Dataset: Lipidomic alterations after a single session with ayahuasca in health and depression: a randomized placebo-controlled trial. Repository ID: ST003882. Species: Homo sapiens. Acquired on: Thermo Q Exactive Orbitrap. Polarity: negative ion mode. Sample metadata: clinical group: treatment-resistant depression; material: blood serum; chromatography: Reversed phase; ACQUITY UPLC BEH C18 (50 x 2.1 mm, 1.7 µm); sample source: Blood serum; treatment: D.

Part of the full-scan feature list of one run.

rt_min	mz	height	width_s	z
0.77	196.966	7.5e4	4	-
0.77	269.140	7.5e4	9	-
0.79	176.901	4.6e5	6	-
0.79	169.834	4.5e5	6	-
0.79	268.801	4.1e5	4	-
0.79	241.119	4.1e5	3	-
0.79	167.837	4.0e5	5	-
0.79	294.815	3.6e5	4	-
0.79	152.884	3.6e5	4	-
0.79	136.863	3.6e5	6	-
0.79	318.832	3.4e5	5	-
0.79	351.121	3.1e5	3	-
0.79	445.208	2.9e5	5	-
0.79	215.092	2.8e5	9	-
0.79	201.077	2.7e5	11	-
0.79	266.804	2.6e5	4	-
0.79	270.798	2.4e5	5	-
0.79	352.774	2.2e5	5	-
0.79	227.093	2.0e5	4	-
0.79	301.129	1.8e5	7	-
0.79	251.981	1.7e5	10	-
0.79	413.200	1.6e5	4	-
0.79	273.135	1.6e5	6	-
0.79	350.777	1.5e5	5	-
0.79	243.160	1.5e5	6	-
0.79	160.842	1.5e5	4	-
0.79	275.114	1.4e5	3	-
0.79	481.185	1.4e5	3	-
0.79	410.732	1.3e5	5	-
0.79	183.016	1.3e5	6	-
0.79	705.334	1.2e5	3	-
0.79	436.746	1.2e5	4	-
0.79	434.749	1.1e5	4	-
0.79	195.103	1.0e5	6	-
0.79	357.008	1.0e5	6	-
0.79	233.103	9.2e4	7	-
0.79	253.144	9.0e4	26	-
0.79	313.129	9.0e4	9	-
0.79	261.098	8.3e4	4	-
0.80	171.066	3.5e5	4	-
0.80	397.205	3.5e5	4	1
0.80	181.051	2.9e5	5	-
0.80	369.174	2.8e5	6	-
0.80	335.050	2.3e5	4	-
0.80	127.076	1.3e5	4	-
0.80	468.691	1.3e5	4	-
0.80	412.729	1.1e5	5	-
0.81	334.897	4.6e5	2	-
0.81	290.906	4.1e5	5	-
0.81	141.011	3.3e5	9	-
0.81	258.904	1.9e5	3	-
0.81	371.868	1.7e5	2	-
0.81	125.900	1.7e5	16	-
0.81	198.976	1.2e5	5	-
0.81	245.114	1.0e5	4	-
0.81	371.170	1.0e5	7	-
0.82	282.948	3.9e5	4	-
0.82	366.146	2.9e5	4	-
0.82	330.956	1.7e5	5	-
0.82	251.999	1.5e5	4	-
0.82	290.884	1.3e5	3	-
0.82	230.917	1.2e5	9	-
0.82	237.077	1.2e5	4	-
0.82	186.114	1.0e5	15	-
0.84	267.124	2.5e5	5	-
0.84	140.913	1.5e5	14	-
0.84	323.090	1.3e5	5	-
0.84	145.087	1.2e5	10	-
0.84	137.036	1.2e5	4	-
0.85	117.056	3.5e5	7	-
0.85	131.071	2.4e5	6	-
0.85	474.854	1.9e5	64	-
0.85	144.027	1.5e5	3	-
0.85	149.061	1.4e5	5	-
0.85	181.009	1.2e5	31	-
0.85	142.910	1.1e5	9	-
0.85	327.000	8.4e4	6	-
0.85	174.056	7.4e4	3	-
0.86	141.011	4.4e5	6	-
0.86	103.040	3.3e5	7	-
0.86	173.118	1.6e5	8	-
0.86	159.103	1.6e5	8	-
0.86	185.043	1.6e5	7	-
0.86	207.066	1.4e5	4	-
0.86	147.963	1.3e5	6	-
0.86	225.113	1.1e5	30	-
0.86	200.174	8.2e4	9	-
0.86	190.895	7.7e4	4	-
0.87	228.160	1.8e5	4	-
0.87	247.014	1.2e5	8	-
0.87	188.018	9.8e4	4	-
0.87	141.004	8.1e4	4	-
0.87	376.892	7.5e4	5	-
0.87	127.897	7.4e4	13	-
0.88	311.140	3.3e5	6	1
0.88	209.969	2.5e5	7	-
0.88	253.031	2.2e5	6	-
0.88	148.980	2.1e5	4	-
0.88	209.004	1.9e5	38	-
0.88	217.119	1.1e5	6	-
